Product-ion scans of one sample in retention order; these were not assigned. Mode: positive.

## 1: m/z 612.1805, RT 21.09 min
[147.0654, 10],
[149.0444, 15],
[221.0838, 35],
[222.0843, 10],
[223.0805, 17],
[239.0942, 7],
[266.9984, 13],
[267.9988, 6],
[268.9953, 9],
[281.0502, 20],
[282.0511, 8],
[283.0474, 15],
[285.0089, 13],
[286.0087, 5],
[287.0059, 10],
[299.0615, 8],
[301.0580, 6],
[355.0690, 58],
[356.0696, 36],
[357.0667, 100],
[400.9832, 6],
[401.9832, 5],
[402.9818, 17],
[417.0333, 12]

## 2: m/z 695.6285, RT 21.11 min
[352.2709, 48],
[353.3000, 7],
[380.3177, 100],
[381.3875, 15],
[398.3583, 5],
[411.3083, 20],
[415.3444, 5],
[423.3654, 4],
[429.2866, 39],
[439.4269, 20],
[486.4516, 10],
[635.6279, 8],
[636.6678, 7],
[659.6606, 5],
[676.6898, 30],
[677.6678, 83],
[678.6387, 6]

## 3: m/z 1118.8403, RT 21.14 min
[111.0436, 1],
[115.0750, 1],
[143.0700, 3],
[1118.8418, 100]

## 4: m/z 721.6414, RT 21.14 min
[352.3904, 5],
[380.4211, 100],
[381.3763, 16],
[398.4205, 6],
[439.4944, 22],
[440.5151, 5],
[662.7419, 4]

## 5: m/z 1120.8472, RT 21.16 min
[143.0700, 1],
[1120.8450, 100]

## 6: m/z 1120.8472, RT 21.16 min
[1120.2040, 93],
[1120.9771, 100]

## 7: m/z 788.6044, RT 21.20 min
[183.9702, 100],
[184.9915, 27],
[185.9719, 9],
[564.3922, 6],
[770.8167, 9]

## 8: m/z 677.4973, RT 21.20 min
[151.0024, 100],
[536.6704, 4],
[658.7460, 8],
[659.6469, 12]

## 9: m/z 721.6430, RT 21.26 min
[380.3716, 100],
[381.3573, 17],
[398.3259, 6],
[439.4608, 21],
[440.4380, 5],
[662.6000, 4]

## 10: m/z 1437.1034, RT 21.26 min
[903.9836, 9],
[921.8866, 22],
[935.9114, 11],
[940.0565, 14],
[953.9445, 40],
[971.8707, 32],
[985.8566, 61],
[999.9232, 9],
[1003.9221, 33],
[1017.9135, 83],
[1036.0721, 20],
[1049.9291, 25],
[1068.0033, 100],
[1419.2844, 4]

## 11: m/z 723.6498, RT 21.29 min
[116.0701, 7],
[265.2516, 1],
[380.3149, 24],
[381.3180, 31],
[382.3209, 7],
[399.3284, 2],
[411.3568, 1],
[439.3881, 5],
[440.3915, 8],
[441.3937, 2],
[723.6490, 100]

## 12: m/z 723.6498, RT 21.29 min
[380.4491, 37],
[381.4070, 44],
[382.4079, 5],
[398.4266, 2],
[399.4136, 3],
[439.5153, 7],
[440.4954, 11],
[663.7815, 3],
[723.6567, 100]

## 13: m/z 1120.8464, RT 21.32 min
[1120.0381, 33],
[1120.9149, 100]

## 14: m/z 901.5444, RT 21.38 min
[605.3099, 73],
[623.3474, 43],
[873.6750, 22],
[883.0103, 11],
[883.6313, 100]

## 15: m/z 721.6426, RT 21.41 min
[366.3092, 5],
[380.3553, 100],
[381.3494, 19],
[398.3290, 6],
[439.4391, 23],
[662.6464, 5]

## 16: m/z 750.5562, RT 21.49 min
[130.1662, 13],
[133.0240, 12],
[184.0732, 90],
[185.0760, 32],
[251.1115, 13],
[413.9768, 13],
[468.3839, 12],
[480.3672, 17],
[486.3770, 49],
[488.3919, 38],
[495.2672, 54],
[496.2356, 25],
[498.3775, 100],
[500.3920, 71],
[551.3257, 67],
[557.4490, 15],
[567.2877, 13],
[607.3829, 52],
[723.9043, 13],
[727.6496, 13]

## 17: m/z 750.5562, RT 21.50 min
[468.2837, 5],
[480.4750, 6],
[486.5144, 6],
[488.5378, 7],
[498.4750, 26],
[500.4160, 17],
[609.6716, 4],
[663.5107, 100],
[731.8541, 6],
[732.7963, 16]

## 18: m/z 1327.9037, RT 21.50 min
[383.3860, 4],
[439.2484, 6],
[440.2759, 6],
[495.2587, 26],
[496.3598, 28],
[497.3170, 11],
[551.3892, 20],
[552.3879, 28],
[553.4626, 7],
[607.3893, 26],
[608.4960, 20],
[609.4814, 13],
[663.4554, 50],
[664.4631, 100],
[665.5179, 39]

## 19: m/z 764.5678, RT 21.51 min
[102.1272, 9],
[184.0728, 100],
[185.0765, 25],
[186.0773, 10]

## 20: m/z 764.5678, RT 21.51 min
[184.0120, 100],
[184.9934, 18],
[186.0537, 9],
[482.4595, 5],
[500.4863, 8],
[609.5063, 8],
[745.7079, 5],
[746.7451, 5]

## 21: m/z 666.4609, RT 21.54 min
[260.2369, 4],
[261.2206, 6],
[278.2467, 11],
[296.2574, 5],
[440.2029, 7],
[441.2082, 15],
[442.2112, 9],
[496.2686, 34],
[497.2716, 100],
[498.2739, 99],
[552.3323, 8],
[553.3339, 55],
[554.3368, 89],
[609.3969, 7],
[610.3991, 29],
[648.5911, 18]

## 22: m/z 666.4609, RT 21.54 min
[553.3408, 8],
[554.3615, 14],
[609.5490, 35],
[610.4351, 100],
[648.6340, 20]

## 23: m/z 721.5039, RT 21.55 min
[101.8667, 6],
[116.0701, 10],
[184.0732, 62],
[185.0753, 9],
[290.2223, 6],
[312.6709, 6],
[380.3153, 100],
[437.1291, 6],
[439.1723, 9],
[439.3908, 18],
[453.4873, 6],
[495.2378, 23],
[496.2318, 8],
[551.3066, 14],
[552.3076, 8],
[566.5223, 20],
[601.3093, 7]

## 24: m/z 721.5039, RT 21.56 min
[184.0401, 13],
[366.4368, 5],
[378.3748, 4],
[380.3533, 100],
[398.4542, 6],
[439.3877, 5],
[565.8947, 32],
[566.6800, 56],
[703.6567, 21]

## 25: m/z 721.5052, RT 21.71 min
[115.0744, 5],
[116.0698, 9],
[184.0729, 100],
[197.9395, 6],
[366.2951, 6],
[378.3032, 9],
[380.3156, 78],
[435.4521, 5],
[439.1569, 7],
[439.3913, 13],
[493.1954, 6],
[548.8787, 6],
[551.3075, 23],
[552.3100, 8],
[566.5208, 45],
[570.2360, 5],
[577.6335, 5],
[580.5438, 7],
[607.3737, 8],
[630.9567, 6],
[676.9467, 6]

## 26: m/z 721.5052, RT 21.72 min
[184.0660, 5],
[378.4034, 5],
[380.3861, 68],
[381.2385, 6],
[425.3801, 6],
[437.4671, 5],
[439.3464, 22],
[440.3967, 5],
[552.6322, 5],
[565.5836, 39],
[566.6152, 100],
[580.6013, 19],
[581.3732, 6],
[619.3094, 4],
[653.4229, 11],
[665.6106, 5],
[694.4172, 7],
[702.6948, 18],
[703.6394, 51]

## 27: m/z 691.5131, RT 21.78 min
[150.0512, 13],
[150.9886, 100],
[164.0190, 6],
[523.4935, 20],
[550.5713, 35],
[672.6490, 10],
[673.6152, 22]

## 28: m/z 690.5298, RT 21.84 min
[164.0231, 100],
[549.5576, 10],
[672.6683, 9]

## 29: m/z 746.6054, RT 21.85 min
[184.0126, 100],
[384.3409, 9],
[563.5997, 5],
[584.6682, 8],
[591.5750, 96],
[605.5777, 9],
[648.6867, 28],
[728.6814, 21]

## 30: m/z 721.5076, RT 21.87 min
[380.3347, 10],
[579.6086, 17],
[580.5901, 100],
[702.7540, 5],
[703.6656, 8]

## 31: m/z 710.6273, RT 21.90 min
[486.5225, 17],
[488.5208, 100],
[489.5044, 12],
[691.9368, 5],
[692.7740, 20]

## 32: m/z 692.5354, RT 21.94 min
[164.0926, 16],
[165.0967, 4],
[692.5353, 100]

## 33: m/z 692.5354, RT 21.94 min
[164.0231, 100],
[164.9989, 34],
[674.6653, 5]

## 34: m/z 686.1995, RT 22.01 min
[147.0654, 22],
[149.0446, 28],
[207.0320, 21],
[221.0840, 55],
[222.0845, 14],
[223.0794, 18],
[225.0428, 22],
[239.0946, 9],
[266.9987, 14],
[281.0503, 20],
[282.0505, 8],
[283.0478, 12],
[285.0089, 10],
[341.0172, 91],
[342.0175, 50],
[343.0150, 100],
[355.0695, 48],
[356.0700, 29],
[357.0671, 54],
[359.0276, 37],
[360.0283, 21],
[361.0255, 43],
[400.9839, 11],
[402.9819, 16],
[429.0877, 19],
[430.0887, 16],
[431.0862, 40],
[477.0000, 8]

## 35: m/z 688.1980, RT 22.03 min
[147.0652, 21],
[149.0445, 22],
[151.0410, 11],
[207.0320, 12],
[221.0837, 36],
[222.0838, 19],
[223.0800, 30],
[225.0429, 14],
[281.0502, 12],
[283.0466, 16],
[341.0162, 33],
[342.0167, 37],
[343.0144, 100],
[344.0148, 46],
[345.0124, 44],
[355.0692, 16],
[356.0702, 18],
[357.0666, 55],
[358.0666, 23],
[359.0619, 25],
[360.0275, 13],
[361.0247, 46],
[362.0257, 17],
[363.0226, 17],
[402.9816, 12],
[431.0863, 30],
[432.0854, 16],
[433.0844, 24]

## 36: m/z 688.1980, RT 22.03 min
[340.9916, 4],
[341.9982, 5],
[343.0360, 15],
[344.1013, 6],
[345.0703, 7],
[355.1205, 4],
[356.0690, 8],
[357.0639, 22],
[358.0663, 10],
[359.0298, 9],
[429.1190, 16],
[430.1344, 24],
[431.1091, 100],
[432.1011, 56],
[433.0800, 88],
[645.6840, 6],
[669.7580, 4]

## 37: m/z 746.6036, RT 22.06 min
[183.9584, 100],
[591.5438, 31],
[605.5044, 9],
[728.7172, 17]

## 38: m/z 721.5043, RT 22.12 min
[183.9832, 4],
[380.4205, 26],
[409.3882, 8],
[465.4468, 5],
[566.7036, 9],
[579.5891, 25],
[580.6682, 100],
[581.3809, 5],
[653.4204, 10],
[661.5994, 5],
[663.7783, 7],
[665.5903, 10],
[685.6954, 8],
[702.7288, 40],
[703.6881, 73],
[704.7808, 7]

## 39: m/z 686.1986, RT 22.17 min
[147.0653, 18],
[149.0446, 30],
[207.0319, 19],
[221.0840, 62],
[222.0843, 15],
[223.0798, 17],
[225.0425, 20],
[227.0383, 9],
[239.0939, 11],
[266.9995, 11],
[281.0504, 23],
[282.0504, 9],
[283.0479, 12],
[285.0092, 9],
[341.0171, 94],
[342.0173, 49],
[343.0146, 100],
[355.0694, 51],
[356.0699, 27],
[357.0669, 57],
[359.0273, 38],
[360.0283, 21],
[361.0255, 40],
[402.9821, 19],
[429.0875, 25],
[430.0881, 15],
[431.0863, 43],
[476.9995, 9]

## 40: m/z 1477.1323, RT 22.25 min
[955.9423, 3],
[970.0635, 2],
[973.9698, 4],
[987.9054, 2],
[991.9941, 5],
[1005.9141, 5],
[1023.8523, 12],
[1038.0272, 4],
[1056.0076, 25],
[1070.0194, 12],
[1088.0005, 37],
[1102.0798, 4],
[1111.9904, 2],
[1119.9860, 10],
[1148.1154, 2],
[1154.0142, 3],
[1162.0858, 3],
[1180.0785, 2],
[1186.1233, 3],
[1197.8711, 2],
[1204.1536, 2],
[1230.0591, 2],
[1301.1736, 18],
[1302.1418, 13],
[1406.0984, 2],
[1442.2383, 3],
[1459.2706, 2],
[1477.1462, 100]

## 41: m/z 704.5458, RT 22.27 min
[164.0449, 100],
[164.9076, 4],
[563.6221, 38],
[685.8101, 4],
[686.7659, 8]

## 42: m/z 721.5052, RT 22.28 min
[184.0705, 4],
[261.2045, 5],
[279.1464, 5],
[352.3809, 6],
[380.3324, 20],
[406.3784, 6],
[409.2463, 35],
[423.4600, 5],
[424.4570, 5],
[425.4960, 9],
[437.5203, 6],
[439.4872, 6],
[565.7195, 6],
[579.6237, 19],
[580.5939, 84],
[619.5131, 6],
[653.4360, 14],
[661.8785, 8],
[662.7948, 4],
[663.6216, 10],
[665.2903, 8],
[684.8912, 7],
[685.7294, 8],
[690.5879, 8],
[702.7598, 72],
[703.6689, 100],
[704.6451, 9],
[712.5344, 7]

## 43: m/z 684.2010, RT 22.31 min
[147.0654, 14],
[149.0445, 17],
[207.0318, 14],
[221.0840, 40],
[223.0629, 5],
[225.0424, 15],
[239.0946, 7],
[266.9986, 12],
[281.0504, 17],
[285.0087, 10],
[299.0613, 7],
[341.0171, 100],
[355.0692, 49],
[359.0276, 39],
[400.9839, 14],
[429.0874, 22],
[475.0020, 4]

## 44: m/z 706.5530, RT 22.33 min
[164.0566, 100],
[165.0528, 29],
[688.7649, 5]

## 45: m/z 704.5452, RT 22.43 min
[164.0023, 100],
[563.5646, 26],
[686.6628, 4]

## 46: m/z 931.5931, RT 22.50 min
[593.2752, 51],
[621.2714, 20],
[652.2865, 40],
[653.2950, 100],
[931.5916, 29]

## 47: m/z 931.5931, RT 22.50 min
[593.3654, 25],
[652.5098, 12],
[653.3908, 100],
[654.3553, 9],
[857.6525, 13],
[871.6681, 5],
[899.5784, 11]

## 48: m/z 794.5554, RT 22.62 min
[164.0499, 100],
[378.3074, 19],
[379.3400, 7],
[437.4476, 6],
[438.4322, 4],
[498.5395, 7],
[516.4431, 11],
[631.6310, 7],
[758.6760, 4],
[776.7426, 72]

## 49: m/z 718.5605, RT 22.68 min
[164.0210, 41],
[577.6140, 100],
[700.6865, 7]

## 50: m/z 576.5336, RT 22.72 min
[237.2034, 4],
[239.2076, 4],
[245.2007, 5],
[263.2127, 9],
[270.2747, 9],
[295.2625, 14],
[306.2741, 40],
[307.2488, 12],
[313.2848, 9],
[319.3420, 14],
[320.2909, 6],
[324.2760, 100],
[338.3063, 16],
[557.5906, 11],
[558.5681, 44],
[559.5134, 7]

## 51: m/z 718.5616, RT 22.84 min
[164.0110, 15],
[577.6039, 100],
[699.7692, 12],
[700.7171, 18]

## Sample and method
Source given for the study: soil microbial community
MS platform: LTQ Orbitrap Velos Pro
Sample: time: 20 min after wet-up; treatment: rewetting with water to 19% gravimetric water; method: LC-MS/MS positive mode, reversed-phase lipidomics; material: arid grassland soil
Dataset: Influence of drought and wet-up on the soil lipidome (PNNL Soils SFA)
